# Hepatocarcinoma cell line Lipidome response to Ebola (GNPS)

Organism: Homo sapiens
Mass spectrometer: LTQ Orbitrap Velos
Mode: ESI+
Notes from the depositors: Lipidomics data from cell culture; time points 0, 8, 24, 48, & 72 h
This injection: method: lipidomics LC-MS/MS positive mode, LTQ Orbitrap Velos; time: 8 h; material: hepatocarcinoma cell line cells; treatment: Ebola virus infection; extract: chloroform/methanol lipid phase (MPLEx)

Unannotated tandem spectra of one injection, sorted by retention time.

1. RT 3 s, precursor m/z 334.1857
317.2184=10000
169.1139=3940
316.2444=3494
113.0439=2964
171.1944=2725
115.1086=2695
111.0500=2559
123.1382=2115
99.1160=1952
299.2097=1774
157.1320=1731
149.0400=1729
289.3277=1512
271.2941=1313
298.2614=1257
204.1579=1187
276.2520=1089
167.1518=1046
242.1833=1025
238.1964=945
292.3437=903
229.1449=676

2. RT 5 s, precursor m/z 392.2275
375.2037=10000
374.2491=9634
357.2477=3708
157.0854=3403
113.0800=3333
99.1138=2756
115.1463=2192
97.1093=2129
123.0810=1567
169.1182=1454
127.1037=1442
111.1394=1327
262.2324=1312
280.2618=1277
101.0437=1273
329.1728=1271
149.0558=1182
171.1526=1033
341.2073=949
167.1038=909
346.3632=850
125.1269=831

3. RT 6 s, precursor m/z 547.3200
529.4907=10000
530.2881=7944
417.2386=7471
512.3334=5024
528.7770=3911
311.2645=3696
427.2638=3582
357.3028=2764
459.3529=2725
489.2590=2715
487.3093=2537
503.3079=2347
449.1311=1914
473.1530=1674
123.0660=1591
511.4244=1442
415.3006=1395
303.2469=1326
285.0261=1218
327.1096=1202
313.1331=1106
355.2904=1097

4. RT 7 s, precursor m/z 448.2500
431.2044=10000
318.1909=4290
169.0929=3306
430.0746=3303
413.1851=3293
115.0665=2212
371.1872=1835
109.0707=1747
99.0453=1713
123.1360=1702
141.1878=1487
113.1498=1440
157.1333=1355
111.1048=1129
385.2741=945
381.2232=940
125.1309=848
127.1624=836
139.1026=829
101.0844=828
204.1570=804
187.1582=737

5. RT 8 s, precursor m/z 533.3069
515.3406=10000
524.8204=9805
516.3853=9004
403.2542=5215
473.3354=4573
498.3884=3296
445.3137=2913
343.1664=2700
435.2120=2642
475.4147=2372
413.3191=2202
433.3675=1931
245.1054=1581
271.1593=1528
255.1395=1481
471.4275=1436
269.1561=1306
459.3372=1298
497.2373=1294
489.2064=1256
487.4319=1245
525.5523=1172

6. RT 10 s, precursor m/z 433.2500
416.2652=10000
415.3292=7686
373.2988=1748
398.3576=1558
345.2429=1144
397.2997=1009
303.2387=924
389.0946=854
387.2608=833
313.3437=823
335.1240=807
375.2401=756
358.1704=722
123.1180=685
157.1162=668
127.1579=648
382.2382=641
275.1299=625
321.0630=624
181.2107=604
319.3322=560
227.1589=557

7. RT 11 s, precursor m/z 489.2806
471.1952=10000
472.2618=7876
480.8049=7119
429.1783=2849
359.2134=2405
454.3813=2010
391.1563=1989
369.2427=1940
401.3000=1439
427.1889=1169
357.2101=1136
413.3358=1098
181.0680=984
299.2054=978
431.2932=974
453.3880=890
269.1081=875
339.2236=851
433.4038=770
211.1423=734
399.1168=732
255.2667=729

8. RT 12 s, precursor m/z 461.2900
443.3639=10000
444.3211=9204
401.2729=2344
341.2980=2296
426.2915=2184
255.1464=1985
331.2992=1837
363.2300=1750
442.6989=1697
425.2719=1532
415.3521=1456
403.3211=1442
373.2232=1401
417.2466=1351
405.2231=1277
387.2673=1122
347.2256=1088
361.2361=1077
269.2050=1000
329.2259=902
123.1233=853
397.3468=777

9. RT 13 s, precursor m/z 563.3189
545.2693=10000
433.3407=3606
546.3080=2983
503.3727=2949
528.4838=2129
465.1914=2111
505.3906=1791
475.4341=1621
527.3517=1556
519.3944=1403
377.2524=1342
551.5123=1323
432.3420=1130
449.2221=1077
474.7068=1061
291.2529=1056
517.4793=1046
123.0792=1010
335.2675=991
463.4444=990
499.4955=959
443.3315=926

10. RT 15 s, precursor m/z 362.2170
345.1341=10000
344.1923=2903
99.0766=2437
113.0943=1699
101.1040=1573
97.0863=1539
157.1088=1414
111.1096=1025
115.0300=1000
299.2756=862
123.1244=612
327.2958=605
141.0551=503
320.2867=393
179.2217=389
257.0251=365
271.2174=349
255.1943=347
285.2896=341
232.2327=333
302.2819=329
317.3116=327

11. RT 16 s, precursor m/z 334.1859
317.1867=10000
169.0942=5405
316.2249=5210
97.1322=3960
113.1372=3948
149.1070=2739
115.1221=2333
109.1162=2275
99.0313=2189
171.1844=2168
111.1388=2028
123.0767=1980
157.1370=1873
299.2845=1697
125.1586=1359
139.1340=1278
204.2450=1027
183.1612=964
141.1349=927
167.1756=816
274.2145=773
137.1799=624

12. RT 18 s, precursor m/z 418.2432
401.2724=10000
402.2825=5308
359.2547=1589
383.3109=1288
299.1820=1069
384.3390=1028
375.2534=880
321.1614=852
373.2330=850
361.3067=834
331.3219=798
99.1079=745
97.1037=712
363.2365=651
279.3128=627
213.0853=595
342.3639=580
113.1408=556
289.1292=525
195.1496=517
319.2136=500
183.2025=494

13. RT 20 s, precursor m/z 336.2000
318.2372=10000
319.2383=5679
276.1305=1770
285.2767=1422
301.1346=1132
278.2421=1118
248.2189=1098
300.2209=1053
115.1494=944
97.1000=857
101.0846=759
99.0071=691
222.0732=687
290.3109=672
204.1660=657
123.0688=636
113.1285=598
179.2049=501
124.0688=465
201.2356=387
161.1255=385
95.1128=385

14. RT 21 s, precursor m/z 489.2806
471.2928=10000
472.3307=7876
480.8665=6133
429.2999=2717
401.3421=2053
369.1984=1953
359.2626=1876
454.3339=1835
391.2162=1475
431.3284=1326
412.3560=1200
299.2307=1117
123.0870=927
415.1729=872
453.2402=847
478.1255=839
329.2819=811
357.1467=796
443.2666=673
433.3067=657
303.2831=641
341.1896=630

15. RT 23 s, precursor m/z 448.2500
431.2106=10000
413.1485=3931
318.1708=3813
169.0383=3542
430.3098=2649
115.0604=2379
113.0847=2004
157.0387=1971
99.1117=1597
123.0826=1561
371.2829=1538
109.0544=1520
111.1128=1488
141.1096=1256
429.4206=1096
204.1241=966
301.1321=946
385.2715=939
101.1088=901
125.1026=870
187.0576=794
381.2716=786

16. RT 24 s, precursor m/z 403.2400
385.2385=10000
386.1829=7598
283.1373=2281
357.0830=2025
367.2791=1769
329.1355=1686
343.1532=1505
345.1494=1243
271.2122=1174
255.1548=1144
303.2626=1066
384.2608=1060
273.0953=1056
375.3633=986
305.0581=946
368.3196=938
359.2838=885
277.2647=795
137.1157=781
326.1019=765
315.2174=692
347.1562=680

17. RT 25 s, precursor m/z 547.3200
529.1807=10000
530.3185=6089
417.3411=4602
311.1765=2341
512.4076=2122
427.2414=2102
459.2303=1946
487.3980=1882
449.2343=1672
489.2262=1240
473.3468=1142
359.2105=1010
501.3558=954
503.3579=925
247.1753=875
471.2357=860
357.2770=853
457.2229=809
345.2273=779
271.2050=729
405.2190=727
123.0921=689

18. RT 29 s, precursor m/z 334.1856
317.1844=10000
316.2912=3938
97.0907=3621
115.0844=2820
167.1631=2720
169.1658=2473
157.1297=2416
274.2968=2332
299.1473=2203
171.0412=1802
149.1573=1547
123.1533=1545
204.2577=1389
241.2914=1223
155.0766=1181
111.1111=1104
141.1177=1082
257.1116=1005
187.0889=914
143.1409=870
131.0801=825
289.2623=806

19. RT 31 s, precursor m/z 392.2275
375.2286=10000
374.2794=6538
357.2598=3330
113.0774=3279
157.1918=2205
99.1058=1943
97.1364=1891
111.0838=1702
115.1001=1576
123.0537=1403
262.2939=1340
341.2329=1299
329.3139=1111
101.0761=1101
109.0792=884
127.1326=879
334.2720=870
95.0082=849
149.0615=830
171.1654=786
153.1189=754
227.1926=750

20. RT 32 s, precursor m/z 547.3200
529.2247=10000
530.3551=6235
417.3223=5215
512.3503=3506
487.2836=3386
311.3000=2432
473.3003=1997
449.1839=1991
459.3119=1859
489.2164=1774
372.9629=1611
471.3106=1372
427.2737=1343
359.1678=1224
503.0096=1210
242.9871=1152
511.3980=1143
303.2390=1133
415.3701=1087
345.3015=997
341.1624=987
470.3899=975

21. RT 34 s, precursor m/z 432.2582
416.2789=10000
415.3086=8657
398.2259=1257
397.3880=1241
373.2995=1238
123.0457=1168
414.3987=1042
303.2541=1011
113.0091=886
382.3616=776
319.1199=749
375.2940=727
387.3832=693
335.1792=651
261.0993=601
313.2297=583
345.3575=520
352.3321=513
307.2553=500
389.2580=453
275.2238=446
359.3348=404

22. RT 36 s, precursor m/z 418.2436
401.2304=10000
402.2373=5000
359.2166=1682
383.3276=1344
331.2711=1284
375.1774=1230
384.2567=1154
373.1652=1049
361.2515=912
321.1962=889
344.9098=829
374.2532=807
342.3556=797
289.2184=770
275.1023=673
157.1175=548
233.2090=540
287.1237=524
169.1234=514
125.1216=498
137.0661=497
123.1558=483

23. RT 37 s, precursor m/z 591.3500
573.5997=10000
461.3259=5786
531.3292=2947
533.3853=2805
574.4824=2747
493.2757=2466
503.4795=1909
556.5922=1903
517.3218=1648
459.3885=1632
347.2577=1497
385.0650=1475
529.4463=1432
417.3194=1396
403.3288=1390
572.7924=1323
255.1900=1272
401.2979=1232
582.7419=1132
419.2943=1120
387.2345=1041
471.4373=1028

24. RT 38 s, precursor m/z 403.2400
385.2015=10000
386.2372=8755
329.2178=2080
255.2493=1805
343.1460=1730
271.1018=1632
367.3141=1619
357.2275=1586
345.2167=1544
197.2419=1229
305.1796=1122
326.3173=1111
315.2646=914
303.2486=883
137.1444=841
213.2545=794
275.2592=789
375.4164=713
183.1761=691
368.2152=675
269.2899=645
209.0921=637

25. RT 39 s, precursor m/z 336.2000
318.3112=10000
319.2823=3740
222.1971=1366
115.0926=1127
218.1859=1071
290.1539=1010
301.2454=985
123.0763=801
109.0279=755
97.0866=750
292.1989=744
125.0499=668
95.1243=665
113.0848=663
243.1669=606
248.2193=572
258.2676=555
165.1452=529
111.1259=526
201.1358=523
223.1874=501
176.1892=490

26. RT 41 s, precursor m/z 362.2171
345.1837=10000
344.3389=3115
99.0603=2908
157.0605=1742
97.0565=1604
123.1124=1462
101.0815=1442
115.1186=1392
232.1735=1022
111.0793=828
215.2192=784
299.2520=782
302.3197=692
181.2047=687
295.2405=615
327.2319=568
287.3532=522
171.1715=496
305.1089=416
137.1425=390
85.0539=381
285.2645=368

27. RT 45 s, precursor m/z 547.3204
529.2900=10000
417.3113=6865
530.2995=4900
489.1835=3484
512.3245=2944
487.3162=2737
459.2497=2496
528.5399=2090
470.3108=1676
427.1958=1649
449.1616=1577
415.3428=1525
359.2358=1395
255.0854=1367
357.1979=1349
311.3116=1274
511.3525=1238
327.0768=1160
389.1674=1125
447.2068=1013
341.3629=1008
373.2858=976

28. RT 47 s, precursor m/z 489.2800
471.2448=10000
472.3304=8276
480.7966=6143
359.2464=2734
401.1630=1985
454.3205=1829
369.2494=1725
453.4323=1530
283.2123=1417
431.3201=1348
412.3428=1323
391.1411=1179
123.1456=1166
445.3314=1129
269.1725=1121
429.2462=1008
357.3353=1004
267.1690=817
427.1652=804
285.0569=784
255.0952=781
329.3205=774

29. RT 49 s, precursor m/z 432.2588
416.2518=10000
415.3062=6748
373.2284=1573
375.2478=1212
398.2888=1210
313.1620=1063
387.2641=912
141.0898=837
303.1928=815
333.1444=773
99.1025=677
260.8580=595
123.1252=579
127.0773=568
289.1815=564
397.2176=562
405.1476=535
111.1127=507
382.2686=499
157.1189=499
357.1763=487
371.3711=450

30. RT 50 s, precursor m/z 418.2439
401.3028=10000
402.1987=4199
359.2674=1863
373.2383=1497
383.3352=1377
384.2694=983
289.1847=839
331.2261=717
342.2928=714
299.1906=590
175.1819=565
357.3144=545
329.2359=537
305.2693=527
345.3590=522
271.2403=508
197.2318=507
247.2359=496
361.1050=496
193.2491=490
205.1493=486
391.3939=482

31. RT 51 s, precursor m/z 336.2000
318.2154=10000
319.2156=3286
301.0858=1641
222.1558=1334
123.0739=1292
278.2709=1192
218.0876=1163
99.1289=1124
276.2133=1077
115.1007=1069
273.1189=1055
97.0116=992
300.2715=749
277.3054=628
290.2594=587
261.1917=584
181.0250=567
243.1128=563
109.0877=555
193.2311=535
294.3030=478
251.1546=410

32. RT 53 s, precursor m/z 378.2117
99.1083=10000
361.2574=9702
248.2262=7329
97.1144=6865
113.1019=6523
123.0489=5186
157.0463=4988
141.1178=3501
139.0440=2664
343.2744=2051
231.2480=1652
142.0820=1599
117.0829=1572
363.1534=1525
332.3190=1477
204.1545=1283
171.1192=1218
342.2904=1173
155.1207=1141
301.1903=1130
137.1231=1116
151.0006=1081

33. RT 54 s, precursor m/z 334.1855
317.1822=10000
316.2974=6348
299.2425=2659
171.1581=2466
167.1595=2279
113.0681=2047
169.1248=1971
157.0618=1619
115.1228=1512
111.1313=1432
149.1152=1398
204.2581=1259
99.1374=1170
141.1626=1104
274.1345=1060
271.2724=981
257.1185=873
241.1507=709
288.7637=695
95.1048=674
124.9012=674
283.3008=529

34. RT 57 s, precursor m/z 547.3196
529.3880=10000
417.3230=6675
530.4227=6294
512.4171=3953
427.1021=3093
449.1656=2666
487.3764=2534
528.6912=2098
357.3539=2097
489.4289=1847
459.2456=1527
341.2899=1508
511.4377=1410
501.3211=1403
433.4019=1396
471.4333=1375
431.2174=1309
447.2841=1251
415.3626=1225
538.9830=1188
503.4572=1160
343.2586=1100

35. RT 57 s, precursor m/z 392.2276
375.1730=10000
374.2704=4534
113.0520=3296
357.1688=3208
157.0885=3118
97.1133=2583
99.0470=2136
329.1486=1870
127.0835=1353
356.0815=1171
262.2404=1140
101.1004=1065
332.1692=1022
123.1008=1020
115.1416=974
341.0038=970
169.0896=862
149.0169=847
280.0290=773
141.1067=773
153.1591=690
131.0918=646

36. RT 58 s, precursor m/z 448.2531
431.3254=10000
318.3032=4443
169.0956=3589
430.3117=3479
413.3361=3191
99.0977=1821
113.0570=1783
97.1269=1664
115.1472=1620
123.1084=1313
111.0944=1289
204.1273=1238
157.0200=1210
371.2878=1188
109.0911=1182
187.0832=970
141.0845=957
139.0749=807
301.2791=737
397.3185=723
412.1685=721
125.1102=701

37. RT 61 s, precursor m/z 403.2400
385.2271=10000
386.2349=8105
357.3192=2231
329.1294=1842
367.1616=1404
343.2757=1334
123.1233=1307
359.2719=1304
368.2378=1173
358.2385=1107
255.2016=1047
305.0845=1046
283.2277=954
345.2207=923
271.1660=810
183.1619=800
197.1383=793
315.3401=746
326.2278=715
269.1697=605
361.1441=605
341.3731=602

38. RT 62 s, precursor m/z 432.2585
416.2173=10000
415.2351=8164
373.3370=1696
397.4038=1613
387.2946=1306
303.1497=1193
345.2150=1171
375.3472=1080
398.3141=1003
289.0695=801
123.0345=704
382.4505=683
335.1041=641
391.4321=611
389.3019=586
359.2159=558
321.0526=551
195.0822=547
313.1904=543
358.4405=494
369.2851=437
99.1335=419

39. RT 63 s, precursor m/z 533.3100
515.3930=10000
524.9949=8335
516.3243=7700
403.3312=4019
498.2867=3838
475.2953=2832
473.3592=2332
445.2042=2233
435.1727=2136
413.1589=1829
514.5839=1782
497.4757=1675
487.5486=1611
459.2932=1482
471.5301=1354
501.3246=1204
522.2197=1128
269.1931=1125
329.1322=1096
343.2630=1061
489.3785=926
347.3589=917

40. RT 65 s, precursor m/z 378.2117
361.1427=10000
99.1276=8291
157.0214=7192
97.0992=7119
360.2574=6953
248.2357=6816
115.1178=5317
141.1011=5112
343.3281=4141
123.1285=3787
111.0787=3091
137.1125=2469
109.0886=1936
85.0723=1819
142.1262=1385
139.0894=1382
231.1445=1271
95.1289=1260
171.1354=1164
236.2656=1162
246.2142=1025
125.0434=1016

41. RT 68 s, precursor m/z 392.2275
375.1761=10000
374.4374=7803
113.1264=3623
357.2731=3174
157.1317=2954
99.1038=2120
115.1280=2041
373.7074=1664
101.0545=1429
149.0977=1392
123.1492=1385
127.0979=1153
332.2969=1152
137.1814=1098
347.4295=1072
111.1178=1036
171.1570=1022
169.1429=1016
329.2437=976
315.2552=873
109.1313=864
341.0945=837

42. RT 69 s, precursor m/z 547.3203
529.2092=10000
530.2944=5142
417.2068=4011
449.1003=2620
487.3104=2322
512.3292=2179
459.2682=1841
357.2322=1780
311.2439=1750
427.1743=1702
511.3483=1541
489.2634=1460
415.2418=1138
443.2513=1099
317.2982=1086
471.2043=1000
237.2197=973
503.3493=960
343.1705=958
341.1566=935
345.1007=926
501.3724=925

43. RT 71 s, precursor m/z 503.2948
485.2345=10000
486.3707=6572
404.9543=2896
468.3539=2043
373.1520=1863
427.3651=1472
371.3361=1383
383.1657=1299
264.2695=1240
445.3356=1064
415.2529=984
281.0734=908
297.2077=906
443.2297=893
459.3468=837
457.3208=818
403.1872=772
467.4351=731
439.3574=698
385.3692=661
429.2461=613
357.2915=593

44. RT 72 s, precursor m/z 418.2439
97.0643=10000
99.0440=9598
123.0804=7864
165.0893=7144
323.0975=6219
204.0983=6018
248.9491=5811
109.1377=5806
239.9746=5728
325.8904=5680
184.8705=5569
106.9451=5544
330.1627=5270

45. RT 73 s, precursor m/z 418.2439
401.2419=10000
402.2528=6025
359.1726=2114
384.2090=1404
249.1436=1149
275.1944=1104
373.3327=1076
361.0055=1036
383.3076=997
127.1315=985
377.2792=967
99.1388=909
400.1490=826
357.2200=819
123.0967=781
305.2666=776
289.1465=775
331.1150=680
342.2231=618
375.3711=611
195.2317=604
135.1119=595

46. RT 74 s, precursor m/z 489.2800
471.1927=10000
472.3516=6616
480.8512=5146
359.2589=2678
401.2324=1498
445.3433=1236
429.2935=1183
391.2207=1126
453.3739=1077
369.3207=918
415.2351=909
443.3015=908
412.2817=797
454.3233=737
283.0246=633
389.2597=587
123.0459=561
297.2079=560
285.2332=547
426.3493=537
375.3252=530
169.2100=523

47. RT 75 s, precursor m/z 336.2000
318.1884=10000
319.2142=4783
97.1270=1372
278.1246=1334
221.9878=1246
301.0814=1091
138.1404=1015
290.2392=969
294.2443=847
164.1317=815
123.1111=764
99.1247=718
115.1319=665
204.1815=622
141.1345=600
276.2909=595
183.0270=584
169.1939=547
155.1560=534
101.1143=497
173.2081=478
285.2155=461

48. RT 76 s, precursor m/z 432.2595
415.3004=10000
416.2267=9556
387.3060=1840
335.2336=1470
398.3205=1256
397.3354=1016
141.1846=982
127.1354=977
373.2430=946
123.1351=693
303.3357=674
405.3264=668
382.3339=646
153.1807=637
356.2621=626
345.1869=616
99.1185=601
317.1675=597
329.3295=570
307.3566=564
313.2677=531
109.0960=521

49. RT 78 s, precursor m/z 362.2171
345.2234=10000
99.0501=2617
113.1157=1525
157.1667=1422
101.0767=1350
123.0959=1285
327.1713=1154
115.0771=961
302.2719=883
232.1855=790
215.2200=786
295.1986=708
317.2114=677
95.0918=662
181.2268=649
141.0828=646
153.1244=547
111.1223=544
299.2343=537
127.1337=420
155.1119=412
151.0846=403

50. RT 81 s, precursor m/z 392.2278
375.1776=10000
374.3099=7271
113.1099=2937
99.0802=2439
157.0327=2295
357.2488=2119
97.0926=1644
329.1368=1525
115.0936=1455
373.3306=1434
123.1596=1399
111.1074=1223
169.1295=1099
341.1683=1094
171.1146=1078
262.1816=1028
384.1758=949
101.0995=856
149.0669=822
332.4082=795
137.1711=757
315.3029=693

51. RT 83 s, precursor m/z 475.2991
459.2613=10000
458.4859=2407
441.2370=2073
346.2479=1793
113.0203=1044
123.0825=1016
157.0823=942
399.2998=888
215.0907=721
457.3104=649
99.0600=521
181.1809=487
401.1811=466
139.0547=446
110.9626=431
141.0837=385
109.1083=368
329.2307=360
440.3937=356
416.2297=348
413.2516=337
169.0837=322

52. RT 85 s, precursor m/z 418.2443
97.0646=10000
109.0647=9208
123.0807=8989
99.0441=7514
164.9277=6477
401.3139=6059
401.1995=5122
192.1051=4614
216.9824=4489
175.9349=4449
301.1139=4437
139.0369=4295

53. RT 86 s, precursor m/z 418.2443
401.2552=10000
402.2021=4934
359.2643=2208
361.2451=1621
383.3717=1577
384.2955=1404
363.2034=1009
289.3098=913
305.1696=907
375.3064=834
373.3158=809
99.1199=802
377.2264=659
331.1281=652
127.1239=602
237.1686=573
327.2221=568
243.1719=562
275.2112=557
391.4200=539
249.2733=535
321.1960=514

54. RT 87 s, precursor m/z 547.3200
529.2443=10000
530.3169=6597
417.3094=4487
512.3848=2898
427.2282=2091
511.2881=2064
503.3788=1859
487.5104=1786
489.3781=1785
459.3514=1458
449.0762=1355
343.2504=1328
227.0605=1270
470.0154=1204
483.4287=1164
473.3711=1011
485.3909=989
471.4765=970
486.8605=936
501.4378=865
433.2098=858
419.1511=855

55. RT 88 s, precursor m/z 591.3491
573.3181=10000
461.3701=6001
574.3995=4202
556.3825=2344
403.2306=2213
493.1422=2209
503.2430=2098
531.4313=2098
533.4167=1793
471.3085=1716
517.2006=1594
347.2746=1570
345.2396=1315
515.4538=1188
417.1849=1110
293.2056=1096
401.2131=1093
555.3912=1070
385.0670=1044
415.2755=1033
547.4086=930
477.2716=919

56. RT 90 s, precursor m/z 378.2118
361.1599=10000
99.0826=7271
360.3408=7256
115.0734=6475
157.0139=6123
248.2614=4072
113.1022=3918
111.1256=3906
359.6661=3877
97.0596=3843
101.1398=3723
141.1227=2883
131.0259=2390
139.0218=2346
127.1085=2164
123.1028=2119
155.0582=1896
343.3045=1608
95.1108=1569
109.1102=1429
137.1194=1185
195.1465=1160

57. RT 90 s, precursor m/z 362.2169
345.2205=10000
344.3914=2275
99.0791=1654
113.1196=1483
157.0701=1464
327.0574=1339
115.1534=1270
111.1157=941
123.0621=930
232.1248=802
101.1000=671
295.2316=648
302.2150=555
131.1001=541
317.2258=497
171.0894=481
139.0598=475
181.1711=437
141.1311=378
299.1703=371
125.1156=345
169.1345=343

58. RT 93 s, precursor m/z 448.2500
431.1885=10000
318.2035=4771
413.2404=3879
430.3643=3257
169.1314=2551
157.0230=2346
123.0527=2168
99.0282=2140
112.9997=1985
115.0225=1985
97.1272=1920
109.0685=1705
204.1251=1311
125.0204=1176
111.1145=1097
429.4444=1075
141.0468=1004
371.1992=981
397.2324=917
101.0338=916
187.0240=910
385.2795=909

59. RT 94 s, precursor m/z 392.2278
375.2816=10000
374.2658=8125
357.2682=3936
157.1742=3596
113.0300=3501
98.9638=3311
97.0728=2244
115.0749=1973
101.1210=1510
111.1409=1263
315.3108=1232
123.0868=1228
262.1857=1174
373.3509=1158
329.2191=1057
171.1307=1036
280.1585=1021
180.9887=988
332.3205=983
137.0988=977
127.1343=930
169.1419=893

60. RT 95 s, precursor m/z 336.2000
318.3170=10000
319.1589=4409
276.2354=1913
222.1694=1180
131.1298=1155
301.2614=1149
111.1297=1073
300.3349=987
123.1254=947
163.9892=919
113.1549=885
248.2971=600
317.3043=595
240.2020=574
115.1280=573
285.3001=571
99.1354=526
155.1169=512
278.0202=484
135.1269=476
101.1309=473
236.2599=463

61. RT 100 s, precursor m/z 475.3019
459.2573=10000
441.2417=2075
458.4289=1992
346.2357=1229
399.1547=1068
113.0408=951
123.0482=906
157.0935=727
181.0637=595
111.0793=583
425.2481=520
169.0819=482
329.2591=470
440.3613=461
171.1682=440
401.1905=418
416.2360=397
141.0934=373
369.2929=364
213.1471=350
130.9879=349
215.1295=348

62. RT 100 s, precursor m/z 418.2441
123.0798=10000
113.0596=8530
123.0416=8062
115.0756=7860
359.1809=7522
109.0640=6242
351.6596=6082
401.2899=5868
259.1163=5370
91.0516=5287
113.1552=5246

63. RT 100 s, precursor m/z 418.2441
401.2980=10000
402.2225=5845
383.2456=2473
384.2812=2330
359.2280=1873
373.3149=1774
123.1301=1417
375.2995=1403
400.4164=1192
361.2951=1166
331.2411=845
321.2400=766
317.2211=664
377.3989=641
211.1366=618
363.2823=587
357.3351=584
205.0391=576
275.2193=557
253.2176=551
289.2069=547
323.1855=547
